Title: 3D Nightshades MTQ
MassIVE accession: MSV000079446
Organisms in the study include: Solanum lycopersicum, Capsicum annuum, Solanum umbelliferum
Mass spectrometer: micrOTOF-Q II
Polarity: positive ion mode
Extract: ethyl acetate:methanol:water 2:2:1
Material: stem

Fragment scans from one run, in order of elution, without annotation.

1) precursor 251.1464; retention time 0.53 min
163.0417(100%);135.0459(82%);145.0291(45%);117.0342(33%);164.0430(11%);146.0306(6%);107.0502(5%);136.0486(5%);89.0376(5%);234.1183(4%);118.0403(3%);177.0569(2%)

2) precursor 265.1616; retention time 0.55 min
145.0300(100%);177.0572(48%);117.0347(35%);149.0617(18%);248.1312(9%);146.0326(5%);178.0618(5%);134.0378(4%);89.0384(3%);118.0376(2%);121.0278(2%);120.0832(2%)

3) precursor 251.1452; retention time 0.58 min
163.0420(100%);135.0453(76%);145.0300(36%);117.0334(33%);164.0430(9%);89.0375(8%);136.0507(5%);107.0487(4%);234.1122(4%);146.0332(3%);118.0371(3%)

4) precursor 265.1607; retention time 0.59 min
145.0290(100%);177.0570(58%);117.0348(41%);149.0611(16%);146.0319(8%);248.1285(7%);135.0429(4%);178.0611(4%);89.0362(4%);120.0796(3%);134.0353(3%);121.0286(2%);163.0443(2%)

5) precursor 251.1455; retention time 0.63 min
163.0412(100%);135.0450(75%);145.0299(53%);117.0343(43%);164.0444(8%);89.0360(8%);107.0482(7%);136.0485(6%);146.0320(5%);234.1153(3%);118.0361(3%);236.1321(3%);123.0450(2%)

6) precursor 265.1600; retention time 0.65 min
145.0299(100%);177.0564(41%);117.0339(36%);149.0600(27%);146.0345(7%);178.0598(7%);134.0361(7%);89.0374(7%);120.0807(7%);163.0360(3%);150.0670(3%);248.1213(3%);121.0301(3%);98.9704(2%)

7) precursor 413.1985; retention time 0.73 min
163.0426(100%);329.1509(63%);145.0306(16%);135.0462(11%);164.0400(10%);330.1534(10%);234.1187(8%);180.1024(8%);216.1250(8%);198.1190(7%);251.1400(6%);215.1442(6%);150.0971(5%);377.1624(5%)

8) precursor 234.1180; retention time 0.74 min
147.0461(100%);119.0504(65%);163.0394(18%);91.0567(12%);117.0313(11%);148.0507(9%);135.0451(8%);102.0571(5%);125.0418(5%);130.0450(5%);137.0577(5%);218.1242(5%);105.0671(4%);120.0796(3%)

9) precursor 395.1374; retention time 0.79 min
393.2056(100%);311.1597(23%);231.0796(21%);146.0587(21%);272.1279(21%);97.0561(19%);291.1725(19%);293.0791(19%);389.1451(17%);163.0324(17%);139.0444(14%);145.0320(13%);297.1164(13%);335.1197(13%)

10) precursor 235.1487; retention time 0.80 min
147.0451(100%);119.0496(64%);120.0687(17%);91.0524(16%);148.0490(8%);132.0488(5%);172.1186(5%);121.0654(4%);233.1403(4%);191.1314(4%)

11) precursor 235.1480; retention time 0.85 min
147.0467(100%);119.0509(80%);91.0506(15%);148.0508(8%);120.0588(7%);103.0555(4%);190.1251(4%);98.9725(3%);101.0166(3%);110.0095(3%);115.0456(2%);130.0488(2%)

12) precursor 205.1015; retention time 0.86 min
118.0660(100%);146.0609(57%);143.0725(34%);142.0663(33%);144.0813(31%);132.0829(19%);115.0536(18%);130.0662(18%);117.0664(16%);119.0691(10%);170.0604(9%);91.0521(8%);159.0942(5%);131.0753(5%)

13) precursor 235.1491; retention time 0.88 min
147.0451(100%);119.0497(99%);148.0473(11%);120.0566(10%);91.0550(7%);190.1216(4%);103.0554(3%);149.0484(3%);118.0692(3%);143.0508(3%)

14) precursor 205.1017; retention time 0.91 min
118.0656(100%);144.0795(41%);146.0625(34%);143.0754(28%);132.0806(27%);130.0668(20%);142.0674(16%);117.0594(15%);188.0714(9%);119.0711(8%);170.0616(8%);115.0548(8%);155.0643(6%);160.0789(5%)

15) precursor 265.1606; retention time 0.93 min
145.0302(100%);177.0575(50%);117.0349(42%);149.0608(22%);146.0323(7%);89.0379(5%);178.0587(3%);118.0394(3%);150.0648(3%);134.0408(2%);121.0287(2%);163.0421(2%);147.0429(2%)

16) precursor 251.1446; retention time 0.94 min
163.0410(100%);135.0449(81%);145.0295(52%);117.0344(31%);164.0441(11%);136.0475(6%);89.0374(4%);107.0470(4%);234.1146(4%);146.0291(3%);195.0680(3%);118.0398(2%);165.0445(2%)

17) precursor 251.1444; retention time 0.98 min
163.0413(100%);135.0453(68%);145.0300(37%);117.0343(30%);164.0444(13%);136.0470(4%);89.0373(4%);234.1107(3%);146.0356(3%);107.0488(3%);118.0373(2%)

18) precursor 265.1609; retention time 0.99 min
145.0296(100%);117.0342(41%);177.0562(39%);149.0601(23%);146.0322(7%);178.0606(3%);118.0365(3%);134.0341(3%);121.0283(3%);89.0381(2%)

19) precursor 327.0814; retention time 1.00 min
238.0304(100%);208.0194(68%);163.0405(66%);240.0459(47%);206.0076(33%);239.0378(14%);232.0220(14%);135.0433(13%);145.0296(12%);293.1517(11%);241.0471(10%);207.0168(10%);128.1109(9%);166.0446(9%)

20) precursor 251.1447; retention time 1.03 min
163.0412(100%);135.0448(70%);145.0290(44%);117.0343(28%);164.0428(8%);89.0375(5%);136.0480(3%);107.0468(3%);146.0336(3%);234.1161(2%)

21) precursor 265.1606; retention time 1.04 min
145.0297(100%);117.0340(43%);177.0566(39%);149.0607(18%);146.0329(7%);150.0624(4%);89.0380(4%);178.0591(4%);118.0364(4%);134.0354(3%);163.0376(2%)

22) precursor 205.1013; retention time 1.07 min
118.0663(100%);146.0618(48%);132.0804(40%);143.0722(39%);144.0825(24%);142.0661(21%);115.0560(19%);117.0600(15%);170.0646(9%);130.0665(8%);91.0575(7%);119.0718(5%);188.0757(5%);133.0870(4%)

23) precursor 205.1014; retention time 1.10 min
118.0657(100%);146.0617(55%);143.0741(32%);144.0819(28%);115.0554(25%);132.0806(22%);142.0650(17%);130.0668(15%);159.0952(13%);170.0648(8%);91.0518(8%);117.0630(7%);188.0706(7%);116.0612(5%)

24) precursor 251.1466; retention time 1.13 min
163.0416(100%);135.0452(54%);145.0297(36%);117.0346(27%);164.0428(8%);107.0489(4%);136.0479(4%);234.1150(3%);89.0369(3%);146.0321(3%)

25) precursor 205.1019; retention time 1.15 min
118.0659(100%);146.0614(49%);143.0733(28%);144.0806(24%);142.0671(20%);132.0804(17%);115.0544(17%);117.0586(14%);130.0657(14%);119.0673(6%);159.0939(6%);91.0535(5%);170.0611(5%);155.0643(4%)

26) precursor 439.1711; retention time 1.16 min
439.1647(100%);147.0451(36%);277.1680(31%);260.1394(16%);278.1445(13%);218.1199(6%);148.0488(5%);188.0759(5%);437.1741(5%);319.1810(5%);114.1050(4%);279.1494(4%);217.1349(4%);301.1746(4%)

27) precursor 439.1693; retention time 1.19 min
277.1683(100%);147.0451(90%);278.1460(51%);260.1420(42%);188.0723(21%);319.1783(18%);217.1379(15%);146.0605(15%);114.1045(15%);218.1269(14%);148.0487(10%);93.0695(10%);151.0372(10%);301.1640(10%)

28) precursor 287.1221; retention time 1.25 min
171.0217(100%);206.1214(64%);135.0441(49%);270.0902(39%);153.0153(21%);163.0396(21%);234.1098(20%);231.0848(18%);272.0961(18%);136.0553(16%);207.1218(13%);125.0170(12%);123.0459(11%);228.0445(10%)

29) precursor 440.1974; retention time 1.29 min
440.1917(100%);278.1408(92%);93.0691(14%);279.1442(13%);110.0963(13%);151.0423(8%);147.0455(3%);91.0541(3%);260.1435(2%)

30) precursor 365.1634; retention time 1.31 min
365.1586(100%);363.1633(28%);145.0288(18%);305.1612(13%);177.0562(7%);186.1446(6%);128.1018(6%);289.0555(6%);159.9981(5%);95.0838(5%);233.0687(5%);273.0734(5%);119.0558(5%);126.0780(5%)

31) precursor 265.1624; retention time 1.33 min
145.0306(100%);117.0348(43%);177.0577(41%);149.0615(21%);146.0322(6%);134.0372(4%);178.0593(4%);89.0371(3%);118.0378(2%)

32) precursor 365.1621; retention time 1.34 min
365.1577(100%);363.1574(36%);177.0550(15%);145.0314(12%);305.1557(9%);203.0360(6%);332.1126(5%);137.0811(5%);273.0166(4%);149.0634(4%);192.0723(4%);111.0858(4%);188.1302(4%);179.0643(3%)

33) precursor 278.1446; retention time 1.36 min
151.0423(100%);147.0454(72%);110.0965(42%);91.0519(37%);93.0691(29%);119.0515(29%);177.0584(21%);133.0281(20%);145.0310(20%);221.0840(14%);152.0394(13%);248.0674(11%);161.0266(9%);218.0876(9%)

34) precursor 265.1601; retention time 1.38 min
145.0294(100%);177.0571(66%);117.0345(40%);149.0614(29%);163.0413(15%);207.0662(14%);121.0291(13%);134.0372(7%);146.0322(7%);89.0338(5%);123.0450(5%);135.0473(4%);178.0618(4%);118.0379(4%)

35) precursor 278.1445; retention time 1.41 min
151.0422(100%);93.0674(58%);147.0468(54%);110.0956(37%);91.0520(32%);248.0653(14%);119.0468(14%);221.0825(14%);145.0306(13%);177.0610(6%);148.0446(6%);152.0495(5%);176.0512(4%);260.1429(4%)

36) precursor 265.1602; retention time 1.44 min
145.0294(100%);177.0566(61%);121.0289(50%);117.0342(42%);149.0603(22%);126.0933(10%);123.0440(9%);146.0315(7%);163.0421(6%);112.1113(5%);89.0354(5%);150.0644(4%);178.0584(4%);118.0392(3%)

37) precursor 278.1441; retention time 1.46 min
278.1400(100%);151.0416(65%);147.0442(35%);93.0681(27%);91.0525(17%);110.0960(15%);119.0501(12%);148.0482(6%);145.0310(5%);152.0475(4%);221.0842(4%);177.0544(3%);260.1447(3%);92.0573(2%)

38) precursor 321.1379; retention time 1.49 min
319.1360(100%);145.0293(56%);321.1341(46%);261.1358(42%);163.0398(28%);177.0601(21%);135.0413(9%);117.0339(8%);262.1432(8%);129.1020(7%);277.1260(7%);280.0553(7%);234.1144(5%);147.0484(5%)

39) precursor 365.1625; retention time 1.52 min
363.1653(100%);305.1528(25%);204.1223(18%);136.0626(15%);147.0466(15%);164.0720(13%);119.0444(12%);156.0794(8%);245.0604(7%);111.0478(6%);197.0585(6%);199.0362(6%);145.0259(5%);167.0871(5%)

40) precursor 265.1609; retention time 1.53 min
145.0295(100%);123.0446(73%);177.0574(49%);117.0345(43%);222.1148(26%);149.0613(19%);112.1121(12%);146.0326(6%);178.0602(4%);223.1163(4%);124.0495(4%);163.0410(4%);129.1384(4%);248.1298(3%)

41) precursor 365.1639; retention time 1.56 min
365.1607(100%);363.1648(54%);305.1601(22%);145.0317(7%);112.1144(5%);177.0556(5%);164.0713(4%);204.1191(4%);136.0630(4%);109.0673(4%);263.0572(4%);123.0516(4%);183.0783(3%);163.0418(3%)

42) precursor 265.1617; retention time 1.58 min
145.0308(100%);177.0583(52%);117.0351(37%);149.0616(22%);123.0452(6%);146.0329(6%);178.0596(5%);134.0372(4%);89.0371(3%);222.1161(3%);118.0379(3%)

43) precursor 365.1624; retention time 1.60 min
365.1584(100%);363.1631(55%);305.1575(16%);119.0497(4%);147.0499(4%);145.0318(3%);136.0693(3%);137.0571(3%);306.1649(3%);117.0317(3%);177.0631(3%);109.1024(3%);354.7316(3%);207.0756(3%)

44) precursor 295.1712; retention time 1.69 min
175.0411(100%);147.0455(81%);119.0489(69%);207.0672(66%);179.0712(13%);91.0522(11%);208.0715(9%);157.0405(8%);176.0455(8%);120.0531(7%);148.0485(6%);164.0479(3%);149.0303(3%);132.0221(3%)

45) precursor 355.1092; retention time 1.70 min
177.0570(100%);145.0285(86%);163.0398(48%);117.0331(27%);135.0442(26%);149.0611(18%);178.0638(14%);103.0380(11%);195.0658(7%);164.0463(5%);134.0373(4%);251.1431(4%);143.0857(4%);131.0869(4%)

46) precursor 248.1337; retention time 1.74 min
248.1309(100%);121.0295(49%);93.0689(37%);110.0975(18%);91.0529(17%);191.0733(4%);122.0355(3%);95.0713(2%);94.0709(2%);147.0485(2%);145.0291(2%);90.0428(2%);120.0769(1%);100.0641(1%)

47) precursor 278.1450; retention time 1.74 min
151.0408(100%);93.0684(50%);91.0531(23%);110.0968(22%);221.0845(10%);147.0433(7%);152.0473(7%);145.0327(5%);177.0555(4%);111.1008(3%)

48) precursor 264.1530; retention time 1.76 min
163.0410(100%);135.0467(66%);145.0269(53%);117.0362(27%);220.1002(24%);120.0811(23%);123.0425(21%);112.1092(20%);146.0359(19%);89.0354(15%);177.0583(15%);136.0489(14%);164.0488(13%);248.1272(12%)

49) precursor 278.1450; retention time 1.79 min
151.0417(100%);93.0681(48%);110.0961(33%);91.0520(29%);221.0835(16%);152.0450(12%);177.0578(9%);145.0312(9%);123.0470(5%);147.0446(4%);94.0745(3%);111.0993(3%);149.0622(2%);92.0546(2%)

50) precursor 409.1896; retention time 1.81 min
409.1849(100%);407.1877(16%);349.1850(5%);350.1865(1%);230.1379(1%);323.1985(1%);163.0410(1%);124.0414(1%);164.1041(1%);135.1171(1%);261.0698(1%);151.1115(1%)

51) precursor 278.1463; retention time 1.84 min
151.0420(100%);93.0692(39%);110.0969(30%);91.0539(24%);152.0440(7%);221.0835(4%);94.0713(2%);111.0995(2%)

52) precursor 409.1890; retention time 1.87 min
407.1900(100%);409.1833(26%);349.1860(24%);268.0862(8%);109.0305(7%);124.0417(7%);406.2107(4%);106.0255(3%);323.2014(3%);133.1026(3%);212.1207(3%);98.9705(3%);120.0758(3%);350.1808(3%)

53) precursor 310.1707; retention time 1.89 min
251.0951(100%);207.0691(15%);252.0979(12%);175.0419(12%);147.0450(5%);181.0535(5%);308.1522(5%);145.0300(4%);119.0496(3%);236.0733(3%);208.0664(2%);93.0690(2%)

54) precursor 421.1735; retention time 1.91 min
421.1722(100%);363.1635(40%);205.0968(9%);177.0584(7%);268.0832(6%);129.1048(5%);305.1572(5%);271.0931(5%);268.1832(5%);419.2005(5%);308.1469(4%);364.1709(4%);257.1725(4%);106.0452(4%)

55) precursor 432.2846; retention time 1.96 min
163.0385(100%);103.0390(99%);273.1741(98%);323.1000(45%);145.0295(43%);135.0461(34%);139.0428(34%);164.0415(33%);151.0425(29%);291.0598(27%);311.1130(26%);201.1245(25%);222.1069(24%);304.6954(24%)

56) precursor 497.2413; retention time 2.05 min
495.2415(100%);497.2365(29%);437.2377(13%);438.2367(3%)

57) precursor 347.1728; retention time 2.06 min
347.1707(100%);137.0582(17%);145.0313(14%);132.0568(7%);175.0827(7%);138.0703(6%);95.0837(6%);176.0793(6%);104.0504(6%);192.0967(6%);122.0399(6%);257.0879(5%);177.0676(5%);119.0735(5%)

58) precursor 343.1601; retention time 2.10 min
137.0607(100%);175.0783(57%);147.0806(24%);119.0840(21%);132.0558(18%);160.0538(18%);122.0362(14%);131.0501(13%);138.0649(11%);129.0692(7%);163.0717(7%);176.0783(7%);186.0682(6%);115.0565(5%)

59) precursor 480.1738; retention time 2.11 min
477.2277(100%);478.2296(43%);137.0609(41%);297.1181(37%);341.1387(30%);177.0502(30%);310.1268(30%);435.2754(30%);119.0529(28%);291.1023(24%);311.1219(22%);95.0838(21%);151.0474(21%);129.1020(21%)

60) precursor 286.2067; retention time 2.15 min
227.1312(100%);225.1139(22%);137.0911(19%);127.0762(11%);228.1322(11%);101.0608(10%);109.0965(7%);113.0587(5%);152.0851(4%);107.0845(4%);226.1240(4%);165.0899(3%);135.0838(3%);209.1115(3%)

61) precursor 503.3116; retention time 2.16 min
500.2288(100%);175.0744(47%);501.2264(42%);137.0614(30%);325.1427(24%);177.0583(21%);131.0476(17%);110.0951(13%);207.0661(13%);343.1503(9%);145.0315(9%);147.0832(9%);293.1247(9%);187.0797(8%)

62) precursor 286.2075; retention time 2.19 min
225.1145(100%);227.1301(95%);137.0630(41%);135.0800(34%);152.0840(22%);226.1181(13%);228.1339(13%);113.0608(12%);138.0634(12%);127.0772(11%);101.0562(10%);179.1081(10%);107.0847(9%);109.0959(7%)

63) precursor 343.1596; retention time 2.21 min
137.0606(100%);175.0784(73%);160.0535(25%);147.0795(23%);132.0585(19%);131.0499(18%);119.0850(16%);145.0315(15%);122.0360(12%);163.0741(10%);177.0614(9%);103.0539(9%);176.0808(8%);117.0671(8%)

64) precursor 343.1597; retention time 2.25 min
137.0614(100%);175.0768(59%);147.0812(29%);160.0545(23%);103.0534(16%);119.0869(15%);132.0568(13%);122.0347(12%);131.0495(12%);91.0518(9%);163.0741(8%);129.0697(8%);138.0654(7%);94.0381(6%)

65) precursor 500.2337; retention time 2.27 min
500.2288(100%);232.1327(15%);497.2831(12%);496.2795(10%);93.0668(9%);137.0880(8%);145.0307(8%);279.0990(6%);251.1086(5%);311.1254(4%);177.0560(4%);337.1129(4%);133.0977(3%);292.1255(3%)

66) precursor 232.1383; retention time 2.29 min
232.1352(100%);105.0339(67%);93.0684(46%);110.0963(41%);91.0526(28%);94.0727(8%);111.0975(8%);106.0333(2%);128.0566(2%)

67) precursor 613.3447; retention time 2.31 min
303.0508(100%);304.0592(19%);610.3099(15%);232.1346(10%);611.3041(10%);287.1105(8%);609.3282(7%);419.1501(7%);177.0527(7%);145.0242(5%);317.0692(5%);208.0715(5%);285.1675(5%);187.1451(4%)

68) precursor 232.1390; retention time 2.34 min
232.1357(100%);93.0690(43%);110.0972(28%);105.0336(27%);91.0536(18%);111.0983(5%);94.0719(4%);131.0482(3%);134.0594(3%);106.0344(2%)

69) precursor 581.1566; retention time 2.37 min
287.0572(100%);579.3026(13%);288.0599(12%);177.0649(6%);120.0809(5%);209.0899(4%);121.0578(4%);191.0939(4%);129.1062(4%);136.0753(4%);249.1152(4%);147.0473(4%);207.0729(4%);124.1144(4%)

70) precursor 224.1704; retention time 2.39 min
124.1133(100%);93.0665(37%);91.0534(31%);140.1095(29%);125.1140(25%);96.0812(18%);92.0560(13%);224.1671(9%);109.0982(7%);110.0985(7%);105.0720(6%);95.0868(5%);194.0096(5%);198.1513(5%)

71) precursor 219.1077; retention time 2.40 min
174.0681(100%);158.0741(55%);129.0710(50%);186.0698(38%);115.0557(36%);145.0687(33%);141.0704(31%);159.0734(29%);128.0630(28%);170.0750(26%);201.0923(25%);173.0577(24%);190.0963(20%);157.0645(19%)

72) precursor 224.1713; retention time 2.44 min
124.1135(100%);93.0683(76%);91.0521(30%);140.1092(15%);96.0807(14%);95.0766(9%);125.1156(7%);137.0974(6%);94.0687(5%);92.0560(5%);109.0951(4%);142.1197(3%);196.1399(3%);124.0065(2%)

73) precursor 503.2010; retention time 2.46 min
137.0603(100%);279.1072(57%);311.1293(53%);251.1096(49%);323.1305(42%);291.1049(40%);292.1136(27%);175.0757(26%);247.0764(24%);134.0710(23%);259.0739(23%);263.1067(21%);260.0822(19%);199.0757(16%)

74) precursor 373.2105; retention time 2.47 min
135.1168(100%);109.0997(88%);193.1622(66%);137.0950(63%);133.0993(44%);95.0834(44%);151.1442(34%);211.1686(28%);175.1497(23%);123.1181(22%);119.0866(18%);177.0523(14%);212.1722(14%);194.1641(13%)

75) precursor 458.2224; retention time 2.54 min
381.1342(100%);399.1443(32%);382.1387(29%);369.1352(23%);400.1486(13%);366.1100(7%);309.1147(6%);370.1375(5%);383.1382(4%);277.0990(3%);458.2167(3%);137.0613(3%);245.0979(3%);291.1013(3%)

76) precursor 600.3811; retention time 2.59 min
600.3748(100%);113.0602(21%);361.2384(13%);422.3285(5%);343.2276(4%);598.3594(3%);363.2536(3%);362.2395(3%);301.0747(3%);302.0798(2%);423.3310(2%);104.1077(2%);344.2275(2%);303.0800(2%)

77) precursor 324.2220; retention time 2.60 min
324.2186(100%);124.1144(43%);93.0689(8%);322.2046(5%);125.1155(5%);91.0520(4%);197.1458(3%);137.0922(2%);96.0825(2%);171.9036(2%);120.0760(2%);175.0837(2%);227.1280(2%);177.0684(1%)

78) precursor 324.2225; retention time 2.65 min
324.2183(100%);124.1122(39%);163.0415(7%);91.0523(7%);142.0886(6%);99.0402(5%);201.0969(5%);117.0340(5%);279.0604(4%);147.0425(3%);251.1497(3%);125.1240(3%)

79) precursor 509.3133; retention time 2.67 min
177.0566(100%);165.0858(93%);207.0675(76%);324.2164(63%);327.1400(58%);507.2652(58%);137.0956(55%);133.0728(47%);369.1140(47%);154.0473(44%);278.1384(42%);130.0598(40%);355.1222(40%);479.2619(40%)

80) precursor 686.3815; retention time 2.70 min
642.3842(100%);686.3741(95%);113.0604(80%);643.3875(39%);361.2384(17%);301.0722(17%);600.3728(15%);422.3265(15%);302.0772(11%);104.1055(9%);343.2251(9%);601.3767(8%);141.0542(7%);644.3876(6%)

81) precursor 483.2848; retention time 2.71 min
93.0679(100%);110.0964(57%);137.0600(28%);337.1118(25%);340.1056(21%);94.0701(20%);91.0533(19%);305.0899(18%);103.0371(17%);131.0868(17%);201.0562(17%);325.1076(16%);481.2439(15%);181.0655(13%)

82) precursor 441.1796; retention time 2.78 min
397.1819(100%);441.1783(76%);439.2265(50%);289.0671(23%);438.3110(19%);355.1707(14%);91.0504(13%);399.1739(12%);287.0403(11%);384.1314(10%);184.1321(10%);225.0955(10%);273.0586(9%);245.0687(9%)

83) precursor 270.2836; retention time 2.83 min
270.2820(100%);105.0671(28%);173.1294(12%);119.0834(10%);192.1103(9%);224.1363(7%);109.1007(6%);134.1013(5%)

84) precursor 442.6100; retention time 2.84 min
440.3223(100%);397.1909(37%);124.1122(34%);133.0864(28%);177.1187(25%);286.1143(23%);398.1862(17%);102.0638(16%);355.1645(15%);383.1355(15%);239.1525(15%);304.1575(14%);217.1387(12%);225.0863(11%)

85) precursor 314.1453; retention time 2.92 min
145.0300(100%);121.0666(80%);177.0582(39%);117.0341(37%);149.0625(31%);103.0530(22%);122.0718(13%);93.0659(10%);134.0373(9%);91.0530(9%);106.0366(8%);151.0397(7%);146.0361(5%);204.0637(5%)

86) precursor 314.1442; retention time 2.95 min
145.0290(100%);121.0643(100%);177.0535(51%);117.0343(42%);149.0625(23%);103.0548(18%);314.1461(17%);93.0671(16%);122.0732(12%);134.0346(9%);91.0512(8%);146.0323(6%);205.0755(5%);150.0575(4%)

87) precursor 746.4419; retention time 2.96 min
345.2431(100%);113.0597(58%);406.3330(46%);277.1811(39%);347.2564(31%);346.2472(18%);104.1056(12%);278.1835(12%);141.0527(11%);207.0640(10%);121.1006(10%);301.0774(9%);744.3956(9%);363.2517(9%)

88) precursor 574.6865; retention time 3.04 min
133.0855(100%);102.0667(50%);124.0830(23%);89.0596(19%);146.0963(14%);145.0886(14%);155.1030(13%);111.0750(10%);177.1114(9%);101.0603(9%);134.0873(8%);131.0766(7%);415.2493(7%);99.0402(7%)

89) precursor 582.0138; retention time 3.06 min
238.1435(100%);481.2617(37%);569.3063(35%);525.2932(29%);133.0918(29%);580.2750(25%);493.2681(20%);177.0618(19%);239.1558(18%);579.2859(18%);181.1023(18%);404.3160(18%);251.1472(17%);131.0869(16%)

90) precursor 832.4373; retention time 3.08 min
832.4298(100%);788.4407(77%);345.2401(43%);789.4414(37%);113.0594(25%);277.1804(23%);406.3275(23%);347.2537(21%);790.4510(15%);350.1478(11%);119.0848(9%);346.2470(8%);404.3182(7%);104.1074(6%)

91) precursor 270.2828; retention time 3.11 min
270.2803(100%);107.0858(15%);121.1068(14%);105.0718(12%);117.0691(12%);91.0544(11%);159.1183(10%);187.1550(10%);146.1060(9%);93.0682(9%);143.0849(9%);145.1029(9%);147.1190(9%);119.0860(9%)
